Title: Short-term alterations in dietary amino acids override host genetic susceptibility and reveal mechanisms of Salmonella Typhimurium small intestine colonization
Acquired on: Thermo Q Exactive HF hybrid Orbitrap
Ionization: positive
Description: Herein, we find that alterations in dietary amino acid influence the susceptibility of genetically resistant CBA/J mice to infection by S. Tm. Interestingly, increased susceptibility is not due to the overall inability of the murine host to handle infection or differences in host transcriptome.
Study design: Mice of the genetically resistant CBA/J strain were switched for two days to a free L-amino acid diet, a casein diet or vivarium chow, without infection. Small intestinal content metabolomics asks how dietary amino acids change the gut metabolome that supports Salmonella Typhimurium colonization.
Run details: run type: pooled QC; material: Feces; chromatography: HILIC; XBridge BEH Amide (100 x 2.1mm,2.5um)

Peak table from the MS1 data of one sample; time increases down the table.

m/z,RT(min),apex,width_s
255.095,4.72,1.5e6,6
278.171,4.72,9.1e5,7
120.066,4.72,7.2e5,6
290.160,4.72,4.4e5,7
347.091,4.72,4.0e5,7
690.338,4.72,3.5e5,7
332.218,4.74,1.9e6,10
441.373,4.74,5.9e5,7
935.497,4.74,5.1e5,10
277.151,4.74,3.9e5,6
423.362,4.74,3.7e5,9
930.542,4.74,3.2e5,6
437.203,4.76,1.2e6,6
121.084,4.76,6.3e5,6
463.258,4.76,5.8e5,10
398.192,4.76,4.9e5,7
154.061,4.76,3.7e5,7
281.099,4.76,3.7e5,7
748.424,4.76,3.6e5,8
184.072,4.76,3.4e5,7
510.329,4.76,2.9e5,18
550.324,4.78,1.8e6,8
128.130,4.78,5.0e5,5
782.911,4.78,4.3e5,8
405.216,4.78,4.1e5,11
499.255,4.78,3.0e5,7
118.065,4.81,2.6e6,10
159.092,4.81,2.5e6,9
302.207,4.81,2.2e6,12
288.192,4.81,2.2e6,6
373.244,4.81,1.7e6,16
157.076,4.81,1.2e6,9
358.161,4.81,1.1e6,6
492.281,4.81,9.6e5,6
132.081,4.81,9.4e5,5
495.281,4.81,7.4e5,8
334.179,4.81,6.8e5,7
562.251,4.81,6.8e5,6
506.297,4.81,6.2e5,11
92.037,4.81,5.9e5,50
360.192,4.81,5.6e5,45
218.093,4.81,3.9e5,9
791.425,4.81,3.3e5,11
477.271,4.81,3.3e5,21
562.325,4.81,3.3e5,8
158.084,4.81,2.9e5,9
175.087,4.81,2.8e5,8
146.060,4.83,1.9e6,8
484.313,4.83,1.7e6,8
359.229,4.83,1.6e6,23
412.206,4.83,1.3e6,6
399.260,4.83,1.2e6,10
144.081,4.83,1.1e6,8
310.174,4.83,7.6e5,5
421.243,4.83,6.9e5,9
431.193,4.83,6.2e5,6
242.186,4.83,5.9e5,8
206.095,4.83,5.4e5,8
130.065,4.83,5.3e5,8
617.271,4.83,4.8e5,8
102.128,4.83,4.6e5,117
170.060,4.83,4.5e5,8
324.189,4.83,4.4e5,12
374.228,4.83,4.4e5,6
405.177,4.83,4.3e5,6
885.459,4.83,3.9e5,5
865.450,4.83,3.7e5,6
143.073,4.83,3.5e5,8
221.092,4.83,3.5e5,8
563.319,4.83,3.3e5,8
117.057,4.83,3.3e5,8
558.237,4.83,3.1e5,6
230.098,4.83,2.9e5,6
523.240,4.83,2.9e5,8
165.542,4.83,2.9e5,8
425.276,4.83,2.9e5,12
162.111,4.83,2.8e5,9
227.079,4.85,2.2e6,8
131.049,4.85,2.1e6,8
149.060,4.85,1.6e6,9
387.260,4.85,1.6e6,6
107.049,4.85,1.2e6,9
565.155,4.85,1.2e6,9
91.054,4.85,1.1e6,9
239.137,4.85,6.1e5,6
165.546,4.85,5.6e5,5
314.207,4.85,5.3e5,17
166.629,4.85,5.1e5,5
366.166,4.85,4.9e5,6
186.087,4.85,4.7e5,8
249.061,4.85,4.7e5,8
380.143,4.85,4.6e5,6
431.169,4.85,3.5e5,5
481.258,4.85,3.4e5,8
219.088,4.85,3.4e5,9
72.081,4.85,3.3e5,5
544.334,4.85,3.0e5,8
419.229,4.85,2.9e5,19
245.161,4.85,2.9e5,6
524.254,4.87,1.9e6,7
173.130,4.87,1.3e6,8
127.125,4.87,1.2e6,8
167.083,4.87,1.1e6,8
607.381,4.87,9.9e5,8
145.134,4.87,8.2e5,8
630.383,4.87,6.9e5,7
215.139,4.87,6.2e5,9
392.181,4.87,5.9e5,9
77.039,4.87,4.7e5,6
132.082,4.87,4.2e5,9
543.350,4.87,4.1e5,9
409.242,4.87,3.5e5,6
536.306,4.87,3.4e5,15
273.144,4.87,3.4e5,8
433.245,4.87,3.1e5,22
93.070,4.87,3.0e5,10
633.360,4.87,2.8e5,13
514.324,4.89,1.0e6,10
587.137,4.89,8.5e5,9
546.236,4.89,6.9e5,7
120.076,4.89,5.1e5,7
210.050,4.89,4.2e5,8
289.090,4.89,3.2e5,4
109.092,4.89,3.1e5,7
681.378,4.89,3.0e5,11
451.253,4.91,1.1e6,11
232.129,4.91,8.9e5,7
428.204,4.91,5.3e5,8
120.102,4.91,5.2e5,15
162.076,4.91,4.9e5,11
395.227,4.91,4.7e5,13
417.270,4.91,4.3e5,10
664.315,4.91,3.5e5,7
201.098,4.91,3.2e5,8
256.177,4.94,1.2e6,10
789.450,4.94,7.5e5,8
320.164,4.94,6.3e5,15
407.228,4.94,4.6e5,9
308.197,4.94,4.6e5,5
867.424,4.94,4.0e5,8
811.432,4.94,3.3e5,8
738.382,4.94,3.0e5,11
534.256,4.94,3.0e5,5
164.128,4.96,1.1e6,8
385.244,4.96,7.9e5,16
679.383,4.96,4.8e5,7
369.177,4.96,4.5e5,8
391.159,4.96,3.8e5,8
393.213,4.96,3.6e5,10
444.281,4.96,3.5e5,8
262.165,4.96,3.5e5,7
141.066,4.98,1.5e6,7
470.297,4.98,8.3e5,10
456.281,4.98,6.8e5,11
534.295,4.98,6.7e5,7
500.271,4.98,6.4e5,7
513.238,4.98,6.3e5,7
131.719,4.98,6.1e5,7
132.487,4.98,5.9e5,7
647.394,4.98,5.2e5,7
123.055,4.98,4.6e5,7
793.451,4.98,3.1e5,7
478.263,4.98,3.1e5,10
87.094,4.98,3.0e5,7
302.150,5.00,1.7e6,8
663.388,5.00,1.5e6,7
403.219,5.00,1.4e6,7
157.108,5.00,8.0e5,7
794.484,5.00,7.7e5,6
285.121,5.00,7.1e5,10
358.197,5.00,6.1e5,15
553.335,5.00,5.7e5,13
272.124,5.00,5.5e5,8
294.106,5.00,5.4e5,7
532.294,5.00,4.8e5,11
346.234,5.00,4.5e5,12
498.291,5.00,4.0e5,7
685.370,5.00,3.8e5,7
504.282,5.00,3.7e5,10
370.113,5.00,3.7e5,6
241.079,5.00,3.6e5,6
303.191,5.00,2.8e5,8
303.131,5.00,2.8e5,6
283.090,5.03,2.6e6,7
392.203,5.03,1.7e6,7
549.321,5.03,1.5e6,15
132.107,5.03,9.4e5,10
650.385,5.03,7.9e5,7
148.060,5.03,6.5e5,7
421.134,5.03,5.2e5,8
381.211,5.03,5.1e5,19
305.145,5.03,5.0e5,7
543.191,5.03,4.8e5,6
176.092,5.03,4.6e5,8
432.224,5.03,3.4e5,7
560.311,5.03,3.3e5,8
642.348,5.03,3.3e5,4
366.187,5.03,3.0e5,6
112.050,5.05,2.1e6,9
118.086,5.05,1.8e6,6
